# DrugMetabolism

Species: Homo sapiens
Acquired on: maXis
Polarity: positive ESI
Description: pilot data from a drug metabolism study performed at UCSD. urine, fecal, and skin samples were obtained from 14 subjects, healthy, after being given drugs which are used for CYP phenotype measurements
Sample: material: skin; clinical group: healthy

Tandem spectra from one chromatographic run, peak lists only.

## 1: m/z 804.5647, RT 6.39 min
peakList <- data.frame(mzs = c(99.0756, 117.0875, 159.1387, 175.1301, 186.1240, 215.1462, 217.1803, 233.1733, 244.1659, 273.1864, 302.2081, 331.2329, 389.2560, 505.3380, 679.4602, 737.5078, 800.5348, 801.0323),
  intensities = c(48, 100, 40, 87, 60, 49, 51, 41, 68, 79, 54, 41, 34, 36, 35, 34, 43, 38))

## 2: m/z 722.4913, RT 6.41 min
peakList <- data.frame(mzs = c(117.0880, 137.1051, 175.1291, 217.1796, 383.1393, 439.2050, 495.2673, 496.2702, 551.3281, 552.3323, 607.3914, 608.3928, 609.3998, 663.4536, 664.4577, 665.4613, 685.4340, 686.4414),
  intensities = c(6, 3, 6, 3, 3, 8, 15, 5, 27, 9, 38, 15, 4, 100, 45, 13, 12, 3))

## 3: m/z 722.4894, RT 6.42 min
peakList <- data.frame(mzs = c(108.0802, 117.0877, 175.1320, 383.1396, 439.2015, 440.2068, 495.2654, 496.2716, 551.3286, 552.3320, 553.3470, 607.3925, 608.3946, 609.3998, 663.4537, 664.4565, 665.4618, 685.4357),
  intensities = c(3, 8, 7, 6, 8, 3, 26, 7, 30, 14, 3, 43, 20, 4, 100, 45, 11, 12))

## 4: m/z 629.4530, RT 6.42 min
peakList <- data.frame(mzs = c(81.0262, 101.0919, 115.1079, 117.0878, 159.1352, 173.1541, 174.1612, 175.1327, 185.1338, 214.1561, 231.1952, 232.2000, 233.1729, 243.1747, 272.6975, 347.2810, 371.2439, 627.4871),
  intensities = c(57, 24, 94, 24, 22, 100, 16, 38, 82, 99, 45, 16, 24, 49, 21, 16, 24, 17))

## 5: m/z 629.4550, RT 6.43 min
peakList <- data.frame(mzs = c(81.0268, 101.0928, 115.1098, 117.0875, 159.1335, 173.1526, 175.1323, 185.1322, 214.1552, 231.1936, 233.1722, 243.1771, 272.1964, 289.2358, 291.2208, 301.2203, 429.2877, 543.3965),
  intensities = c(58, 16, 54, 32, 9, 100, 26, 83, 80, 25, 20, 41, 26, 10, 11, 11, 14, 9))

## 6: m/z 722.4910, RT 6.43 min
peakList <- data.frame(mzs = c(108.0823, 117.0884, 175.1329, 233.1732, 383.1417, 439.2047, 495.2671, 496.2752, 551.3275, 552.3356, 607.3923, 608.3942, 609.3922, 663.4542, 664.4573, 665.4611, 685.4361, 686.4366),
  intensities = c(3, 7, 9, 5, 6, 8, 26, 7, 32, 12, 41, 16, 5, 100, 48, 10, 17, 5))

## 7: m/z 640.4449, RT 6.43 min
peakList <- data.frame(mzs = c(115.1093, 117.0845, 133.0830, 159.1374, 174.1561, 175.1324, 214.1525, 231.1976, 283.2635, 311.2940, 411.3629, 559.4150, 637.5357, 637.9315, 637.9670, 638.4647, 638.6011, 640.4437),
  intensities = c(1, 1, 1, 1, 1, 1, 2, 2, 1, 1, 1, 2, 1, 1, 2, 1, 1, 100))

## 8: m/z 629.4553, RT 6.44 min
peakList <- data.frame(mzs = c(81.0271, 101.0905, 115.1075, 117.0879, 173.1519, 174.1531, 175.1323, 185.1338, 214.1557, 231.1956, 233.1735, 243.1753, 272.1986, 289.2377, 301.2167, 311.2155, 429.2843, 543.3843),
  intensities = c(38, 12, 94, 39, 100, 13, 24, 85, 98, 36, 23, 44, 27, 17, 12, 12, 14, 11))

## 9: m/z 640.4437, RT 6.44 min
peakList <- data.frame(mzs = c(101.0895, 115.0719, 115.1077, 117.0878, 173.1518, 175.1304, 185.1332, 214.1536, 387.2603, 620.5408, 626.3411, 636.9368, 637.5280, 637.9806, 638.3337, 638.4723, 638.6094, 640.4449),
  intensities = c(1, 1, 1, 1, 2, 2, 2, 2, 1, 2, 1, 1, 2, 2, 1, 2, 1, 100))

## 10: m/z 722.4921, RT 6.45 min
peakList <- data.frame(mzs = c(117.0876, 175.1322, 233.1731, 327.0807, 383.1352, 384.1493, 439.2050, 495.2668, 496.2695, 551.3278, 552.3315, 607.3908, 608.3961, 663.4544, 664.4573, 665.4606, 685.4338, 686.4343),
  intensities = c(9, 7, 8, 5, 6, 3, 12, 28, 8, 31, 13, 45, 23, 100, 58, 8, 16, 4))

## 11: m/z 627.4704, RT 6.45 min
peakList <- data.frame(mzs = c(81.0260, 115.1096, 117.0873, 173.1520, 174.1524, 175.1307, 185.1342, 214.1541, 231.1913, 233.1736, 243.1753, 272.1976, 289.2347, 301.2165, 347.2781, 429.2836, 624.0320, 625.0386),
  intensities = c(37, 46, 35, 93, 12, 32, 65, 62, 21, 9, 20, 18, 17, 19, 10, 11, 100, 13))

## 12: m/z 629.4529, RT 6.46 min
peakList <- data.frame(mzs = c(81.0256, 101.0908, 115.1073, 117.0878, 173.1521, 174.1555, 175.1307, 185.1330, 214.1543, 231.1958, 233.1714, 243.1758, 272.1996, 289.2312, 347.2829, 429.2849, 543.3856, 627.4758),
  intensities = c(31, 11, 79, 59, 100, 16, 46, 69, 94, 28, 26, 80, 24, 12, 13, 11, 13, 22))

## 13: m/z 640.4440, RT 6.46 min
peakList <- data.frame(mzs = c(81.0299, 115.1089, 117.0879, 133.0817, 173.1505, 175.1288, 185.1346, 214.1518, 217.0935, 231.1928, 283.2650, 429.2810, 564.4256, 637.5316, 637.9780, 638.4747, 638.6094, 640.4441),
  intensities = c(1, 2, 1, 1, 1, 1, 1, 1, 1, 1, 1, 2, 1, 1, 1, 2, 1, 100))

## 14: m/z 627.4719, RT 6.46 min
peakList <- data.frame(mzs = c(81.0265, 115.1077, 116.1142, 117.0886, 173.1521, 175.1337, 185.1347, 214.1555, 231.1909, 233.1743, 243.1745, 272.1964, 371.2387, 387.2738, 503.3565, 624.0322, 625.0357, 625.9252),
  intensities = c(32, 61, 11, 35, 100, 19, 43, 47, 14, 20, 35, 20, 16, 12, 11, 80, 15, 12))

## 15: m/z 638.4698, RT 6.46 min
peakList <- data.frame(mzs = c(81.0263, 115.1047, 117.0875, 173.1507, 175.1281, 214.1548, 243.1721, 244.1713, 272.7029, 283.2642, 299.1845, 311.2933, 371.1745, 575.6785, 635.2865, 635.4236, 635.4809, 635.5414),
  intensities = c(22, 39, 100, 46, 23, 32, 34, 26, 37, 44, 24, 32, 22, 23, 28, 23, 30, 31))

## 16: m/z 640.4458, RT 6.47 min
peakList <- data.frame(mzs = c(81.0279, 108.0850, 115.1100, 117.0879, 173.1521, 175.1289, 214.1560, 225.1799, 231.1950, 284.2675, 301.2177, 601.4204, 637.4856, 637.5519, 637.9714, 638.4751, 638.6171, 640.4447),
  intensities = c(1, 1, 2, 1, 2, 1, 2, 1, 1, 1, 1, 1, 1, 1, 1, 2, 1, 100))

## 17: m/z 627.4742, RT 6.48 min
peakList <- data.frame(mzs = c(81.0270, 115.1079, 117.0875, 173.1520, 175.1310, 185.1331, 214.1550, 231.1958, 233.1737, 243.1743, 272.1940, 289.2391, 371.2422, 429.2884, 624.0248, 625.0444, 625.4207, 627.4777),
  intensities = c(48, 100, 35, 67, 18, 41, 49, 23, 20, 32, 10, 16, 16, 12, 79, 24, 13, 20))

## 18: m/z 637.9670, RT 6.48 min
peakList <- data.frame(mzs = c(81.0256, 99.0754, 117.0888, 133.0822, 159.1358, 173.1538, 175.1307, 207.1523, 214.1576, 243.1718, 263.2352, 272.2032, 283.2616, 311.2909, 325.1979, 559.4090, 619.4719, 637.9615),
  intensities = c(36, 34, 81, 54, 72, 47, 63, 30, 100, 55, 33, 83, 30, 55, 96, 42, 35, 70))

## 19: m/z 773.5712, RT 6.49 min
peakList <- data.frame(mzs = c(87.0740, 101.0917, 103.0721, 159.1344, 175.1242, 194.9973, 207.1448, 217.1806, 233.1772, 291.2186, 545.3666, 769.5988, 769.6764, 770.4947, 770.6783, 770.7335, 771.6487, 773.5762),
  intensities = c(4, 5, 4, 6, 5, 4, 6, 5, 4, 5, 4, 3, 11, 3, 13, 5, 13, 100))

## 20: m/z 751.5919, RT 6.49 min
peakList <- data.frame(mzs = c(99.0747, 101.0927, 115.0742, 117.0877, 157.1203, 159.1354, 175.1298, 217.1759, 233.1743, 243.1555, 269.2484, 270.2476, 273.1850, 349.2567, 385.3374, 748.8374, 749.4142, 749.5328),
  intensities = c(13, 30, 14, 53, 16, 49, 33, 28, 28, 12, 100, 24, 12, 12, 13, 12, 36, 21))

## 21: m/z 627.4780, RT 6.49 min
peakList <- data.frame(mzs = c(81.0270, 115.1080, 117.0880, 173.1517, 174.1540, 175.1318, 185.1340, 214.1548, 231.1953, 243.1730, 272.1959, 607.6203, 624.0334, 625.0333, 625.3182, 625.4171, 625.9216, 627.4777),
  intensities = c(32, 41, 38, 61, 10, 18, 27, 42, 18, 18, 12, 8, 100, 20, 11, 9, 8, 38))

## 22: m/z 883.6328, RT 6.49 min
peakList <- data.frame(mzs = c(87.0765, 101.0932, 159.1339, 160.1377, 178.1265, 207.1470, 217.1036, 217.1783, 218.1829, 233.1683, 236.1716, 265.1878, 275.2169, 310.2825, 563.3746, 777.5629, 880.5869, 881.5886),
  intensities = c(19, 28, 42, 16, 17, 27, 100, 54, 19, 21, 20, 14, 10, 12, 10, 10, 12, 11))

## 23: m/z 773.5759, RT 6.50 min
peakList <- data.frame(mzs = c(103.0710, 117.0878, 138.1151, 159.1366, 175.1314, 186.1267, 207.1440, 217.1823, 233.1769, 236.1641, 407.2990, 769.6675, 770.6273, 770.6790, 771.5421, 771.6380, 771.6772, 773.5732),
  intensities = c(8, 8, 6, 6, 12, 7, 11, 12, 8, 14, 5, 21, 7, 24, 6, 13, 20, 100))

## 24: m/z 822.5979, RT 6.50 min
peakList <- data.frame(mzs = c(89.0555, 99.0782, 108.0828, 115.0715, 117.0868, 137.1044, 159.1372, 175.1315, 207.1503, 217.1831, 233.1780, 262.2004, 291.2155, 563.3786, 819.5571, 819.5920, 820.5870, 821.0422),
  intensities = c(29, 26, 29, 28, 100, 29, 55, 88, 20, 52, 81, 26, 32, 16, 32, 29, 16, 16))

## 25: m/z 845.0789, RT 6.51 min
peakList <- data.frame(mzs = c(81.0250, 101.0922, 157.1151, 159.1335, 175.1344, 207.1443, 217.1813, 499.3325, 505.3389, 737.5044, 841.5845, 841.6591, 841.9129, 842.1252, 842.2430, 842.5958, 843.5771, 845.0820),
  intensities = c(6, 8, 5, 12, 18, 10, 7, 8, 6, 6, 21, 7, 10, 11, 19, 7, 34, 100))

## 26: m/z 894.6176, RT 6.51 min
peakList <- data.frame(mzs = c(101.0886, 117.0870, 159.1356, 175.1335, 207.1456, 217.1800, 233.1753, 235.1853, 236.1688, 265.1834, 291.2171, 349.2603, 429.0903, 581.4590, 841.8990, 891.8365, 892.6357, 894.6277),
  intensities = c(14, 22, 30, 25, 14, 38, 12, 9, 9, 17, 8, 10, 8, 9, 10, 10, 19, 100))

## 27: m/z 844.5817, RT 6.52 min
peakList <- data.frame(mzs = c(99.0778, 117.0873, 159.1357, 207.1463, 265.1896, 365.1362, 790.2061, 797.5477, 840.7753, 841.5557, 841.6260, 841.9158, 842.0956, 842.2400, 842.5969, 842.9197, 843.0753, 844.5814),
  intensities = c(12, 9, 19, 12, 7, 5, 6, 6, 6, 10, 6, 15, 15, 17, 6, 7, 6, 100))

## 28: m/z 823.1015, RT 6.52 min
peakList <- data.frame(mzs = c(89.0562, 99.0778, 101.0916, 115.0724, 117.0882, 157.1202, 159.1385, 166.1285, 175.1298, 195.1493, 204.1545, 217.1788, 233.1731, 262.1994, 291.2173, 819.5661, 820.5441, 821.5312),
  intensities = c(23, 48, 34, 81, 100, 33, 58, 30, 93, 33, 46, 38, 54, 45, 36, 24, 48, 41))

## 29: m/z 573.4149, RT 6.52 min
peakList <- data.frame(mzs = c(123.0840, 209.0792, 259.1672, 269.2504, 301.1303, 338.0931, 345.2014, 360.3312, 413.3748, 421.2409, 464.2108, 557.6837, 570.3810, 570.7125, 571.0401, 571.3813, 571.5952, 573.4123),
  intensities = c(1, 1, 1, 1, 1, 1, 2, 1, 1, 1, 1, 1, 1, 1, 1, 1, 1, 100))

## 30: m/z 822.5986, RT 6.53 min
peakList <- data.frame(mzs = c(101.0921, 108.0825, 115.0709, 117.0875, 137.1068, 157.1233, 159.1341, 166.1239, 175.1316, 204.1540, 217.1781, 224.1712, 233.1759, 262.1986, 291.2204, 349.2621, 367.2685, 820.5559),
  intensities = c(41, 40, 34, 72, 32, 23, 31, 21, 99, 19, 26, 20, 100, 28, 27, 19, 29, 19))

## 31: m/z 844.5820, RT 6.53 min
peakList <- data.frame(mzs = c(89.0556, 101.0936, 117.0880, 157.1202, 159.1361, 175.1321, 186.1228, 215.1414, 217.1832, 233.1753, 800.2827, 840.7972, 841.5634, 841.9104, 842.1145, 842.2555, 842.6026, 844.5803),
  intensities = c(6, 3, 7, 3, 5, 8, 5, 4, 5, 4, 3, 3, 8, 7, 5, 5, 13, 100))

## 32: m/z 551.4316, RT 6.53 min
peakList <- data.frame(mzs = c(76.0719, 91.0498, 92.0541, 108.0820, 115.0706, 117.0880, 118.0922, 119.0841, 137.1041, 175.1288, 207.1373, 211.2180, 224.1693, 269.2471, 270.2535, 270.2823, 294.2906, 549.3414),
  intensities = c(4, 66, 7, 10, 19, 12, 4, 5, 6, 5, 3, 5, 4, 100, 23, 5, 5, 4))

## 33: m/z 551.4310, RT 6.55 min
peakList <- data.frame(mzs = c(87.0406, 91.0507, 92.0536, 99.0796, 115.0719, 117.0874, 119.0812, 131.0832, 149.0945, 175.1285, 207.1391, 233.1762, 250.2523, 265.1790, 269.2483, 270.2499, 536.5078, 548.4413),
  intensities = c(3, 52, 4, 2, 12, 14, 11, 4, 5, 8, 5, 3, 2, 2, 100, 19, 2, 3))

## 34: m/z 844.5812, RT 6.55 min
peakList <- data.frame(mzs = c(117.0891, 159.1370, 166.1252, 175.1316, 217.1789, 233.1732, 236.1683, 244.1689, 670.9587, 738.4972, 841.5345, 841.5876, 841.9127, 842.1022, 842.2319, 842.5516, 842.6061, 844.5756),
  intensities = c(9, 9, 4, 3, 5, 5, 4, 5, 3, 3, 4, 5, 4, 8, 7, 4, 10, 100))

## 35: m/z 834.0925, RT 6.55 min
peakList <- data.frame(mzs = c(99.0764, 101.0910, 117.0880, 186.1215, 214.1360, 215.1451, 217.1770, 244.1663, 389.2528, 447.2883, 505.3347, 563.3719, 679.4573, 737.4973, 830.0615, 830.6672, 831.6207, 832.5299),
  intensities = c(32, 43, 40, 100, 34, 64, 35, 60, 35, 55, 34, 61, 82, 33, 31, 54, 56, 37))

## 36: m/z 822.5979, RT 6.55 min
peakList <- data.frame(mzs = c(99.0779, 101.0922, 108.0826, 115.0726, 117.0885, 137.1026, 157.1194, 159.1399, 166.1248, 175.1315, 204.1532, 207.1414, 217.1814, 233.1760, 262.1975, 291.2177, 320.2382, 349.2642),
  intensities = c(27, 20, 51, 29, 59, 36, 44, 24, 26, 100, 26, 15, 20, 64, 33, 50, 15, 14))

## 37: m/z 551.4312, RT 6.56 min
peakList <- data.frame(mzs = c(79.0581, 91.0500, 92.0521, 99.0753, 101.0977, 108.0812, 115.0727, 117.0870, 119.0813, 131.0831, 149.1027, 175.1348, 207.1351, 211.2035, 262.2567, 269.2481, 270.2498, 536.5050),
  intensities = c(2, 52, 4, 3, 2, 4, 23, 13, 3, 2, 2, 4, 2, 4, 2, 100, 13, 4))

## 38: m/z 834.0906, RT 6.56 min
peakList <- data.frame(mzs = c(117.0889, 157.0997, 175.1318, 186.1231, 215.1456, 233.1724, 244.1647, 273.1871, 302.2094, 389.2519, 447.2927, 505.3432, 563.3742, 679.4675, 830.5570, 830.6736, 831.6246, 832.5305),
  intensities = c(100, 33, 43, 71, 69, 47, 48, 50, 40, 46, 58, 47, 46, 47, 32, 45, 49, 32))

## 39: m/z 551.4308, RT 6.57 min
peakList <- data.frame(mzs = c(91.0505, 99.0738, 101.0931, 108.0831, 115.0742, 117.0869, 149.0931, 159.1393, 175.1308, 233.1781, 233.2265, 262.2513, 269.2485, 270.2530, 504.4805, 516.4791, 534.4878, 535.4825),
  intensities = c(80, 5, 7, 21, 25, 24, 5, 5, 18, 6, 4, 23, 100, 26, 5, 8, 18, 8))

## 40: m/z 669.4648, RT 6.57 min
peakList <- data.frame(mzs = c(89.0548, 99.0759, 101.0911, 108.0817, 117.0880, 166.1238, 175.1268, 217.1819, 233.1734, 291.2190, 365.1323, 545.3572, 666.9889, 667.4554, 667.4933, 667.5603, 667.7905, 669.4661),
  intensities = c(4, 6, 5, 7, 13, 8, 7, 7, 6, 4, 4, 4, 4, 7, 6, 4, 6, 100))

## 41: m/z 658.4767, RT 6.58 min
peakList <- data.frame(mzs = c(81.0262, 101.0913, 115.1079, 117.0882, 159.1343, 173.1521, 175.1311, 185.1316, 214.1515, 217.1765, 231.1937, 233.1746, 272.1937, 330.2409, 411.3563, 487.3211, 551.3314, 656.6803),
  intensities = c(76, 27, 84, 100, 60, 54, 47, 51, 28, 23, 23, 73, 30, 21, 29, 21, 27, 32))

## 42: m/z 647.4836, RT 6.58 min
peakList <- data.frame(mzs = c(87.0753, 99.0745, 101.0888, 108.0835, 115.1082, 117.0876, 161.1165, 167.1322, 173.1510, 175.1332, 177.1098, 233.1787, 236.1644, 291.2146, 337.1058, 645.4043, 645.4377, 645.5018),
  intensities = c(16, 13, 12, 13, 31, 100, 9, 10, 65, 80, 10, 28, 9, 13, 43, 10, 19, 10))

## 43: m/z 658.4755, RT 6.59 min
peakList <- data.frame(mzs = c(81.0267, 101.0924, 115.1086, 117.0872, 159.1365, 173.1525, 174.1586, 175.1292, 185.1339, 186.1258, 214.1549, 215.1485, 231.1947, 233.1727, 243.1761, 429.2853, 656.6811, 656.9307),
  intensities = c(36, 28, 61, 71, 20, 100, 25, 38, 70, 18, 95, 20, 28, 32, 63, 26, 18, 16))

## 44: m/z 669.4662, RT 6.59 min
peakList <- data.frame(mzs = c(99.0781, 101.0925, 117.0905, 159.1354, 173.1538, 175.1328, 214.1549, 233.1726, 339.2362, 507.4148, 666.9809, 667.4544, 667.5045, 667.5378, 667.6902, 667.7870, 667.9457, 669.4651),
  intensities = c(3, 5, 5, 4, 4, 6, 3, 5, 3, 3, 4, 6, 3, 3, 6, 6, 3, 100))

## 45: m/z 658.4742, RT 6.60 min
peakList <- data.frame(mzs = c(81.0272, 89.0576, 101.0922, 115.1084, 117.0886, 159.1341, 173.1525, 175.1320, 185.1322, 214.1552, 231.1941, 233.1729, 243.1744, 272.1974, 272.6960, 289.2344, 301.7174, 429.2883),
  intensities = c(32, 13, 40, 44, 64, 23, 100, 24, 75, 95, 21, 43, 35, 43, 22, 12, 12, 18))

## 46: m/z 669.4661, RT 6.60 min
peakList <- data.frame(mzs = c(81.0253, 99.0764, 101.0904, 108.0834, 117.0878, 133.0840, 159.1371, 173.1563, 175.1296, 215.1474, 217.1790, 339.2249, 666.9911, 667.4377, 667.4928, 667.7913, 667.9309, 669.4634),
  intensities = c(2, 3, 2, 3, 3, 2, 6, 3, 4, 3, 4, 2, 3, 3, 4, 3, 2, 100))

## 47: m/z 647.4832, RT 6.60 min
peakList <- data.frame(mzs = c(99.0774, 101.0933, 115.0711, 115.1080, 117.0882, 118.0911, 157.1192, 159.1343, 173.1510, 175.1319, 176.1353, 204.1569, 219.1584, 233.1737, 291.2157, 337.1057, 338.1219, 645.5016),
  intensities = c(7, 8, 14, 43, 100, 10, 11, 21, 43, 44, 11, 10, 8, 22, 13, 60, 7, 21))

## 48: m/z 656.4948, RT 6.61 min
peakList <- data.frame(mzs = c(81.0271, 101.0905, 115.1078, 117.0877, 159.1337, 173.1515, 175.1338, 185.1339, 214.1564, 231.1924, 233.1773, 243.1802, 272.1971, 289.2346, 301.2183, 338.1048, 427.3080, 429.2920),
  intensities = c(62, 39, 80, 50, 21, 100, 44, 42, 78, 23, 21, 29, 17, 17, 24, 18, 24, 19))

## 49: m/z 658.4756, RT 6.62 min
peakList <- data.frame(mzs = c(81.0263, 101.0919, 115.1097, 116.1123, 117.0871, 159.1306, 173.1530, 175.1289, 176.1310, 177.1123, 185.1342, 214.1546, 217.1792, 231.1953, 233.1745, 243.1756, 272.1977, 369.2706),
  intensities = c(40, 25, 53, 11, 43, 17, 96, 17, 11, 12, 44, 100, 14, 23, 22, 56, 24, 11))

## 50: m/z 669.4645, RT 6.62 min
peakList <- data.frame(mzs = c(81.0254, 83.0787, 87.0401, 117.0845, 159.1377, 173.1496, 175.1334, 207.1475, 233.1718, 272.1963, 507.4225, 666.9964, 667.4351, 667.4856, 667.5310, 667.6833, 667.7748, 669.4661),
  intensities = c(2, 2, 1, 2, 3, 1, 4, 2, 2, 2, 1, 4, 2, 3, 1, 2, 2, 100))

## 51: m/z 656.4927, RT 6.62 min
peakList <- data.frame(mzs = c(81.0262, 89.0553, 101.0939, 115.1081, 117.0872, 173.1519, 174.1518, 175.1306, 185.1344, 207.1471, 214.1570, 231.1953, 233.1739, 243.1738, 272.1999, 289.2381, 429.2775, 653.4749),
  intensities = c(42, 11, 14, 27, 34, 100, 12, 38, 28, 11, 64, 26, 32, 27, 20, 14, 14, 14))

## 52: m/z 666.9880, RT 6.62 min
peakList <- data.frame(mzs = c(99.0757, 108.0818, 117.0882, 133.0849, 159.1282, 175.1315, 214.1580, 233.1763, 243.1873, 291.2212, 339.2313, 551.3333, 552.3329, 607.3951, 608.4020, 663.4514, 664.4597, 666.9822),
  intensities = c(90, 38, 77, 42, 31, 54, 40, 100, 31, 30, 49, 51, 47, 83, 44, 42, 48, 45))

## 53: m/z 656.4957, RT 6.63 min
peakList <- data.frame(mzs = c(81.0257, 101.0941, 115.1097, 117.0886, 159.1353, 173.1529, 174.1540, 175.1293, 185.1333, 214.1549, 231.1953, 233.1728, 243.1750, 272.1957, 272.6999, 289.2393, 301.2176, 429.2805),
  intensities = c(51, 16, 67, 43, 15, 100, 15, 27, 73, 88, 43, 31, 50, 28, 15, 14, 16, 15))

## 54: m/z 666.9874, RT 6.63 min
peakList <- data.frame(mzs = c(101.0915, 108.0823, 115.1079, 117.0889, 173.1568, 175.1312, 214.1562, 233.1752, 243.1800, 495.2763, 551.3350, 552.3316, 607.3919, 608.3961, 663.4468, 664.4630, 665.4440, 666.9870),
  intensities = c(43, 44, 41, 42, 40, 76, 48, 44, 40, 42, 52, 39, 38, 47, 59, 100, 36, 44))

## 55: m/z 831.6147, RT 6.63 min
peakList <- data.frame(mzs = c(99.0761, 117.0892, 157.1013, 159.1359, 175.1315, 186.1253, 207.1535, 215.1410, 217.1779, 233.1752, 236.1687, 273.1888, 331.2094, 360.2520, 505.3298, 738.5260, 829.6725, 831.6168),
  intensities = c(5, 10, 5, 9, 12, 13, 6, 9, 9, 13, 5, 7, 8, 5, 7, 4, 36, 100))

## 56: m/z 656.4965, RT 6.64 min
peakList <- data.frame(mzs = c(81.0255, 115.1081, 117.0890, 159.1342, 173.1513, 174.1556, 175.1317, 185.1342, 214.1543, 231.1943, 233.1740, 243.1777, 272.1956, 291.2192, 338.1124, 429.2825, 653.1129, 653.4711),
  intensities = c(43, 77, 61, 11, 100, 14, 34, 43, 75, 26, 14, 48, 31, 15, 14, 13, 22, 15))

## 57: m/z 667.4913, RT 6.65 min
peakList <- data.frame(mzs = c(81.0223, 87.0403, 101.0935, 108.0820, 117.0878, 157.1208, 159.1366, 161.1184, 166.1211, 173.1556, 177.1093, 214.1533, 243.1742, 549.2421, 552.3239, 608.3976, 609.4011, 664.4614),
  intensities = c(42, 55, 50, 40, 99, 45, 100, 48, 45, 45, 67, 42, 80, 50, 47, 47, 48, 69))

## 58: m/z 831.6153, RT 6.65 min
peakList <- data.frame(mzs = c(101.0960, 108.0801, 117.0882, 133.0825, 159.1353, 175.1308, 186.1253, 217.1784, 219.1601, 233.1752, 291.2163, 679.4700, 699.5060, 737.4986, 775.3893, 827.6025, 829.6720, 831.6159),
  intensities = c(4, 6, 6, 4, 13, 9, 5, 5, 6, 10, 5, 5, 5, 4, 5, 6, 48, 100))

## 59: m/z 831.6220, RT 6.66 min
peakList <- data.frame(mzs = c(99.0779, 101.0931, 117.0877, 159.1349, 166.1259, 175.1325, 176.1363, 207.1480, 217.1775, 219.1573, 225.1740, 233.1768, 236.1712, 331.2322, 397.2654, 737.4879, 829.6732, 831.6132),
  intensities = c(5, 8, 13, 17, 5, 11, 6, 8, 10, 5, 7, 15, 9, 6, 5, 6, 59, 100))

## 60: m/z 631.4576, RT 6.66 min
peakList <- data.frame(mzs = c(89.0553, 99.0734, 117.0880, 129.0895, 159.1376, 164.0773, 164.1108, 175.1337, 228.1974, 245.1384, 253.1035, 255.1587, 282.2947, 294.7087, 403.2461, 629.2864, 629.4781, 631.4557),
  intensities = c(10, 6, 7, 5, 10, 5, 6, 9, 5, 5, 6, 6, 6, 5, 5, 5, 9, 100))

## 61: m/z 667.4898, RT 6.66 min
peakList <- data.frame(mzs = c(89.0565, 115.0714, 115.1104, 117.0895, 159.1345, 173.1535, 175.1321, 217.1812, 233.1683, 243.1777, 469.3210, 507.4234, 551.3195, 552.3417, 608.3938, 664.4532, 665.5258, 667.4900),
  intensities = c(54, 58, 66, 73, 45, 32, 48, 37, 47, 56, 35, 55, 32, 75, 100, 93, 34, 92))

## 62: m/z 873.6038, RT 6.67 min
peakList <- data.frame(mzs = c(99.0739, 101.0939, 115.0704, 117.0884, 145.1205, 157.1206, 159.1346, 160.1382, 175.1284, 176.1371, 178.1248, 217.1783, 218.1801, 233.1756, 291.2202, 871.1404, 871.6631, 873.5966),
  intensities = c(14, 23, 31, 74, 14, 18, 100, 16, 39, 18, 14, 45, 15, 29, 18, 15, 20, 69))

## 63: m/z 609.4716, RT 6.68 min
peakList <- data.frame(mzs = c(89.0527, 91.0492, 115.0703, 117.0813, 131.0841, 133.0818, 159.1341, 207.1389, 210.1918, 269.2479, 270.2518, 271.2150, 283.2712, 378.9940, 423.3664, 434.3109, 606.4332, 607.4435),
  intensities = c(18, 94, 19, 14, 14, 14, 12, 11, 9, 100, 23, 10, 11, 10, 17, 11, 11, 19))

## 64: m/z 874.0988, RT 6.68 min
peakList <- data.frame(mzs = c(101.0887, 103.0702, 117.0891, 159.1361, 175.1267, 196.1605, 204.1572, 207.1447, 217.1812, 233.1721, 265.1876, 291.2195, 870.2778, 871.1111, 871.6993, 872.1288, 872.5911, 874.1061),
  intensities = c(16, 42, 37, 76, 39, 23, 16, 25, 52, 35, 27, 21, 20, 24, 29, 32, 75, 100))

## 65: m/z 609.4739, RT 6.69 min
peakList <- data.frame(mzs = c(91.0504, 92.0519, 101.0912, 115.0729, 116.0786, 117.0887, 119.0768, 131.0867, 159.1362, 207.1394, 233.1832, 265.1834, 269.2465, 270.2474, 283.2681, 424.3731, 607.4714, 607.5245),
  intensities = c(68, 13, 8, 40, 6, 21, 12, 12, 7, 6, 5, 11, 100, 28, 7, 6, 6, 8))

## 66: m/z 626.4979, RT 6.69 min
peakList <- data.frame(mzs = c(91.0512, 159.1367, 175.1301, 269.2445, 345.2096, 403.2468, 475.9982, 476.9985, 477.9942, 478.9856, 541.0058, 559.0239, 605.5356, 622.0351, 623.0324, 624.0331, 624.3772, 626.4930),
  intensities = c(5, 2, 2, 6, 1, 3, 1, 1, 2, 1, 4, 2, 1, 4, 100, 21, 1, 6))

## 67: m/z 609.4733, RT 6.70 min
peakList <- data.frame(mzs = c(91.0502, 92.0528, 101.0920, 115.0726, 117.0873, 119.0834, 131.0833, 135.1286, 149.0933, 159.1378, 175.1272, 207.1341, 233.1750, 265.1791, 269.2472, 270.2490, 423.3691, 424.3636),
  intensities = c(100, 4, 3, 35, 11, 8, 4, 2, 7, 3, 4, 9, 3, 7, 78, 16, 8, 3))

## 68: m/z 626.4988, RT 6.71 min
peakList <- data.frame(mzs = c(91.0497, 115.0725, 175.1310, 207.1402, 269.2498, 270.2541, 403.2446, 456.9930, 478.9927, 540.0048, 541.0090, 559.0159, 622.0263, 623.0328, 623.4661, 623.5280, 624.0331, 626.5019),
  intensities = c(7, 3, 2, 2, 6, 2, 3, 2, 2, 1, 3, 1, 5, 100, 1, 2, 31, 5))

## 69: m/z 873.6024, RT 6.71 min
peakList <- data.frame(mzs = c(101.0933, 117.0876, 157.1018, 159.1382, 160.1370, 175.1343, 217.1773, 233.1764, 236.1688, 291.2147, 633.4366, 869.6326, 870.6270, 871.0113, 871.1263, 871.6266, 871.7202, 873.6015),
  intensities = c(8, 10, 5, 32, 5, 5, 12, 13, 4, 5, 4, 5, 6, 5, 15, 9, 6, 100))

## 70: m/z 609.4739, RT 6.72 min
peakList <- data.frame(mzs = c(91.0508, 101.0925, 115.0723, 116.0742, 117.0884, 131.0797, 149.0936, 159.1372, 175.1353, 207.1393, 208.1383, 217.1794, 265.1784, 269.2471, 270.2442, 423.3656, 607.3881, 607.5087),
  intensities = c(69, 5, 46, 4, 17, 5, 5, 7, 7, 8, 3, 3, 5, 100, 11, 5, 3, 5))

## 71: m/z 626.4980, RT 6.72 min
peakList <- data.frame(mzs = c(91.0485, 119.0832, 175.1337, 245.9423, 269.2514, 270.2498, 352.9573, 403.2450, 476.9949, 540.0059, 541.0076, 559.0300, 622.0311, 623.0332, 623.4642, 623.5256, 624.0356, 626.5063),
  intensities = c(3, 1, 1, 2, 4, 2, 1, 5, 1, 1, 5, 2, 5, 100, 3, 1, 30, 5))

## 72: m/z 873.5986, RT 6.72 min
peakList <- data.frame(mzs = c(101.0928, 117.0848, 157.1005, 159.1354, 175.1328, 186.1237, 217.1777, 218.1802, 233.1761, 255.2052, 272.1728, 313.1965, 429.2758, 621.4153, 869.5862, 871.1171, 871.6154, 873.6026),
  intensities = c(10, 5, 3, 7, 5, 4, 13, 3, 6, 3, 3, 3, 3, 5, 3, 11, 6, 100))

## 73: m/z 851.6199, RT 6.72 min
peakList <- data.frame(mzs = c(87.0399, 89.0530, 99.0765, 108.0834, 115.0712, 117.0886, 137.1049, 157.1237, 159.1353, 175.1299, 178.1239, 204.1503, 207.1495, 233.1735, 262.1976, 291.2179, 291.7201, 349.2625),
  intensities = c(22, 20, 34, 29, 23, 100, 20, 30, 57, 71, 19, 21, 20, 96, 23, 30, 24, 19))

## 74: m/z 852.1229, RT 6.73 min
peakList <- data.frame(mzs = c(87.0406, 101.0924, 108.0823, 115.0735, 117.0885, 137.1030, 157.1199, 159.1359, 166.1275, 175.1327, 178.1243, 204.1535, 217.1775, 224.1725, 233.1764, 262.1960, 291.2171, 291.7158),
  intensities = c(28, 36, 44, 30, 100, 44, 36, 43, 40, 78, 27, 69, 41, 27, 80, 44, 58, 39))
